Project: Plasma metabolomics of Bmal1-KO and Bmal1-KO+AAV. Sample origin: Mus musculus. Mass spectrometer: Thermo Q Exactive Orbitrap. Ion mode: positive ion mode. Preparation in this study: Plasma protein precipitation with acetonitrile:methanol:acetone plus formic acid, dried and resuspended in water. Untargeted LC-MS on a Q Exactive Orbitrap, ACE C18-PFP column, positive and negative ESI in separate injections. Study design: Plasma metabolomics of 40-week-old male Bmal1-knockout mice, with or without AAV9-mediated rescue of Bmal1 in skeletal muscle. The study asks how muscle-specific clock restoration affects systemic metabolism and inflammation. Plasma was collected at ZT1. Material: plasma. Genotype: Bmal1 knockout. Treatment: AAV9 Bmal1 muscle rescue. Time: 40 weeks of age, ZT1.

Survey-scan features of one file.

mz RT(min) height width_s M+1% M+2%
110.009 0.64 4.1e7 3 12 15
90.526 0.64 2.0e7 4 0 3
125.986 0.64 1.7e7 3 3 2
82.538 0.64 9.1e6 4 1 -
81.521 0.64 2.2e6 3 - -
83.536 0.64 1.5e6 4 - -
114.988 0.64 1.2e6 3 16 19
84.960 0.64 6.3e6 3 - -
86.993 0.64 6.0e6 3 13 15
102.970 0.64 3.5e6 4 - -
132.998 0.64 3.0e6 3 13 15
79.018 0.64 1.7e7 4 - -
105.003 0.64 9.0e6 4 13 16
88.023 0.64 5.0e6 4 1 -
140.068 0.65 1.4e6 2 6 -
156.042 0.65 2.5e6 2 6 7
288.920 0.67 1.9e6 2 - -
204.956 0.67 1.5e6 1 12 12
220.934 0.67 1.5e6 1 3 3
272.943 0.67 1.4e6 1 17 15
393.082 0.69 2.1e6 5 37 -
430.912 0.69 2.1e6 2 8 -
582.861 0.69 1.4e6 2 10 10
734.809 0.69 1.1e6 2 16 18
226.951 0.69 2.8e7 3 4 1
90.977 0.69 1.9e7 3 1 -
158.964 0.69 1.1e7 3 - -
446.886 0.69 4.7e6 2 7 9
530.848 0.69 2.2e6 2 9 17
514.874 0.69 2.0e6 2 9 9
294.938 0.69 1.9e6 3 5 3
598.835 0.69 1.6e6 2 12 17
546.822 0.69 1.5e6 2 8 27
666.822 0.69 1.3e6 2 14 18
242.925 0.70 4.0e7 2 3 7
258.898 0.70 2.7e7 2 3 14
274.872 0.70 1.3e7 2 3 21
106.951 0.70 1.1e7 3 1 9
190.911 0.70 9.0e6 2 2 14
174.938 0.70 8.6e6 2 2 8
